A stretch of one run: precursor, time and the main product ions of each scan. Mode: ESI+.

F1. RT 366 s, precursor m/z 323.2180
109.0613: 126, 191.1850: 147, 245.1450: 215, 291.0268: 145, 296.8759: 163, 298.9163: 108, 299.9049: 217, 302.1053: 174, 321.2047: 141, 323.2222: 1000

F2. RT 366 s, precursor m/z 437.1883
187.0251: 65, 269.1773: 71, 277.1695: 74, 331.2125: 202, 341.2670: 191, 357.2503: 84, 375.2437: 351, 401.1668: 104, 435.2775: 105, 437.1879: 1000

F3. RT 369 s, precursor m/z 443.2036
163.0787: 69, 177.1226: 83, 227.0526: 91, 233.1851: 86, 363.3118: 200, 402.1777: 67, 411.7378: 82, 419.1686: 79, 441.1742: 68, 443.2040: 1000

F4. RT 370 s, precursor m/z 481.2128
225.1480: 75, 241.1413: 64, 261.1729: 69, 287.1895: 181, 305.1972: 83, 331.2169: 63, 375.2379: 134, 419.2699: 121, 465.1375: 60, 481.2156: 1000

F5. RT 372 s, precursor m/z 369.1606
126.1149: 180, 136.9205: 289, 172.9404: 429, 190.9507: 489, 208.9647: 244, 211.0693: 195, 226.1323: 167, 333.1437: 211, 367.3690: 196, 369.1629: 1000

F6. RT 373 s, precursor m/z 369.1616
136.9210: 131, 172.9406: 183, 190.9522: 275, 208.9555: 115, 251.9084: 114, 283.0872: 106, 333.1476: 157, 351.1475: 318, 366.6914: 150, 369.1624: 1000

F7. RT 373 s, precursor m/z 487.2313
195.1197: 60, 227.1983: 59, 285.8517: 51, 343.2645: 46, 368.3097: 93, 373.8712: 51, 407.3469: 58, 431.6884: 48, 485.3329: 85, 487.2305: 1000

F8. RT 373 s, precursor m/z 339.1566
83.0492: 145, 142.9367: 193, 223.1450: 189, 296.2930: 464, 299.1161: 196, 323.1131: 206, 331.8835: 153, 337.1053: 291, 337.1926: 214, 339.1592: 1000

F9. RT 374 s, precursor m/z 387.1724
135.0721: 159, 167.0251: 156, 190.9492: 343, 254.8913: 142, 256.8811: 196, 299.0749: 178, 309.8615: 138, 359.4254: 154, 369.1591: 1000, 385.2773: 208

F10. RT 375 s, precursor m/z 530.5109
89.0605: 551, 133.0851: 570, 175.0642: 418, 242.1470: 438, 251.1653: 516, 413.1844: 414, 429.3336: 418, 451.2911: 1000, 505.2592: 523, 528.2428: 742

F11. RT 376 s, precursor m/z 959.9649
175.1033: 595, 365.0365: 502, 393.2301: 561, 434.7215: 537, 531.2512: 571, 705.5090: 473, 830.4214: 493, 861.5082: 454, 957.7903: 576, 959.9601: 1000

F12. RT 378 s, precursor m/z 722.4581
186.1269: 359, 227.1262: 359, 255.2331: 1000, 258.1511: 314, 351.0977: 376, 458.9437: 345, 479.1557: 404, 638.5895: 407, 675.3266: 331, 720.4623: 469

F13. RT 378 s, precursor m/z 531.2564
166.0768: 197, 278.1929: 167, 343.2464: 143, 375.3375: 204, 387.2387: 157, 451.3587: 546, 498.4906: 136, 507.4973: 328, 529.3536: 168, 531.2549: 1000

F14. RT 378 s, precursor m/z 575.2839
133.0858: 29, 213.1038: 20, 455.3322: 86, 476.2693: 19, 481.8272: 16, 495.3975: 33, 496.3289: 19, 527.2374: 17, 573.3547: 28, 575.2831: 1000

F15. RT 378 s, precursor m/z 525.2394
191.1292: 258, 276.2378: 253, 284.0650: 236, 291.8744: 305, 322.8844: 298, 365.2010: 277, 445.2815: 632, 498.0566: 282, 509.4096: 537, 525.2438: 1000

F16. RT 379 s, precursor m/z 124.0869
97.0632: 190, 124.0860: 1000

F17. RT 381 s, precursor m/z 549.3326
177.1151: 441, 197.1886: 309, 257.1768: 378, 276.1106: 413, 433.2652: 375, 451.3573: 391, 473.3474: 444, 509.2446: 366, 539.8047: 384, 547.3598: 1000

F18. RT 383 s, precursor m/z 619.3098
216.1460: 35, 232.9221: 30, 253.2129: 47, 473.2374: 33, 499.3566: 48, 539.3441: 41, 582.3088: 30, 617.3755: 46, 617.4333: 34, 619.3077: 1000

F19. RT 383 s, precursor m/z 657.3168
93.0690: 100, 189.0435: 122, 251.0790: 110, 401.2603: 102, 442.3032: 115, 561.3938: 1000, 562.3984: 277, 577.3674: 284, 586.4638: 104, 657.3232: 980

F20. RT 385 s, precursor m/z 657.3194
137.1326: 376, 139.1164: 312, 207.0546: 361, 245.0702: 394, 343.8506: 309, 377.2173: 327, 431.7969: 379, 561.3946: 742, 655.4515: 354, 657.3096: 1000

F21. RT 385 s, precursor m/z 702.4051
89.0583: 134, 156.1126: 98, 189.0430: 116, 227.1981: 107, 413.8075: 101, 537.2222: 102, 605.4237: 1000, 606.4200: 278, 699.3923: 127, 699.4435: 114

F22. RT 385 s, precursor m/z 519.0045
162.0632: 438, 404.2326: 496, 453.9541: 469, 482.9774: 531, 498.4855: 558, 503.4554: 478, 507.5021: 836, 507.9260: 504, 508.5090: 482, 517.3657: 1000

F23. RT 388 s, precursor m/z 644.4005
103.0749: 624, 191.0717: 492, 227.1969: 1000, 227.2289: 492, 283.2573: 442, 350.7155: 395, 363.8514: 469, 459.3264: 426, 642.4036: 453, 644.3958: 500

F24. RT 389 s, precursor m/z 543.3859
89.0624: 215, 133.0831: 242, 177.1147: 248, 199.1239: 127, 257.2386: 126, 382.8477: 125, 447.2902: 122, 521.8075: 124, 541.3373: 198, 543.3862: 1000

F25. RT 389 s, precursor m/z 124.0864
88.9896: 142, 124.0873: 1000

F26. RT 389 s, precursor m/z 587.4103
89.0599: 191, 227.2005: 1000, 228.2041: 379, 253.2140: 150, 401.2735: 144, 412.2153: 138, 556.8611: 133, 564.3268: 174, 585.3599: 150, 587.4120: 407

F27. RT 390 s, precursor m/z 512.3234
133.0872: 102, 177.1152: 74, 210.1194: 76, 349.1454: 67, 379.8752: 65, 507.5014: 139, 509.3073: 98, 509.8112: 184, 510.3334: 89, 512.3245: 1000

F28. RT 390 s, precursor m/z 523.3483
133.0844: 413, 159.0791: 384, 227.2010: 1000, 245.1356: 390, 277.0923: 448, 316.2223: 526, 498.4923: 716, 507.4881: 739, 521.3494: 436, 521.6622: 426

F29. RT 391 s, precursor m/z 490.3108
89.0596: 117, 97.1037: 131, 133.0884: 130, 316.7456: 91, 435.5023: 86, 473.1435: 134, 479.3208: 89, 487.3139: 154, 488.3605: 139, 490.3093: 1000

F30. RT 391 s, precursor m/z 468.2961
89.0610: 152, 133.0859: 147, 164.1073: 79, 177.1161: 97, 283.1728: 93, 465.2916: 127, 465.3268: 107, 465.7932: 431, 466.2944: 126, 468.2959: 1000

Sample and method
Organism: Homo sapiens
Acquired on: maXis
Material: facial skin swab
Extract: ethanol-water 1:1
Clinical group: healthy
Method: C18 reverse phase, ESI positive, maXis
Study: Shiseido skin samples
Tags: skin, beauty products
Repository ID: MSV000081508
